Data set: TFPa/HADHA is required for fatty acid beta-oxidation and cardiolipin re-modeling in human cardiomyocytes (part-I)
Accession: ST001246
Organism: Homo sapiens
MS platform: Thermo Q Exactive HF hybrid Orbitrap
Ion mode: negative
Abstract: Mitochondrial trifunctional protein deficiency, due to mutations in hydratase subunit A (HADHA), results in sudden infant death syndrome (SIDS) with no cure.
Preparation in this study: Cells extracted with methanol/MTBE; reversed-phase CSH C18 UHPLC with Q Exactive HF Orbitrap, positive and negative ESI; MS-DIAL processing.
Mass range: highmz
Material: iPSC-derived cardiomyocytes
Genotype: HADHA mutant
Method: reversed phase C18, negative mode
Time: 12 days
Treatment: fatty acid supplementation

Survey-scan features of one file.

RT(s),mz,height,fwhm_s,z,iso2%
384,1282.7630,2.1e4,3,-,-
384,1542.1890,9.9e4,2,-,-
385,1628.1889,2.1e4,3,1,-
385,1470.1230,2.1e4,3,-,-
385,1624.1885,2.6e4,4,-,-
385,1337.8664,9.4e4,4,1,34
385,1249.7854,8.3e4,4,-,-
385,1236.7733,2.6e4,3,-,-
385,1892.3316,2.5e4,3,1,90
385,1270.1042,2.3e4,3,-,-
385,1476.1790,1.3e5,3,1,46
385,1428.0759,1.3e5,3,1,44
385,1862.3375,1.1e5,2,1,67
385,1889.3527,1.1e5,5,1,26
385,1504.1067,8.3e4,5,1,-
385,1568.2089,8.2e4,2,1,52
385,1522.1175,7.6e4,6,1,-
385,1474.1233,7.6e4,3,1,-
385,1366.1606,6.5e4,4,1,43
385,1554.2221,5.8e4,3,1,-
385,1397.8885,4.6e4,3,1,36
385,1496.1030,4.4e4,3,1,-
385,1918.3359,3.2e4,3,1,77
385,1514.0656,2.8e4,3,1,-
385,1492.0878,2.7e4,3,1,75
385,1627.1878,2.5e4,2,-,-
385,1349.0799,2.4e4,3,1,60
385,1471.1300,2.1e4,3,1,-
385,1500.1378,1.5e5,6,1,-
385,1507.1273,1.4e5,6,-,-
385,1562.1900,1.0e5,3,1,40
385,1373.8409,4.3e4,3,1,61
386,1392.1763,4.5e4,4,-,-
386,1513.0567,2.4e4,3,-,-
386,1372.8798,2.2e4,4,-,-
386,1311.8515,6.1e4,4,1,41
386,1347.8262,2.8e4,3,1,-
386,1586.1920,4.0e4,4,-,-
387,1502.1965,1.4e5,3,1,-
387,1393.1800,4.3e4,4,1,19
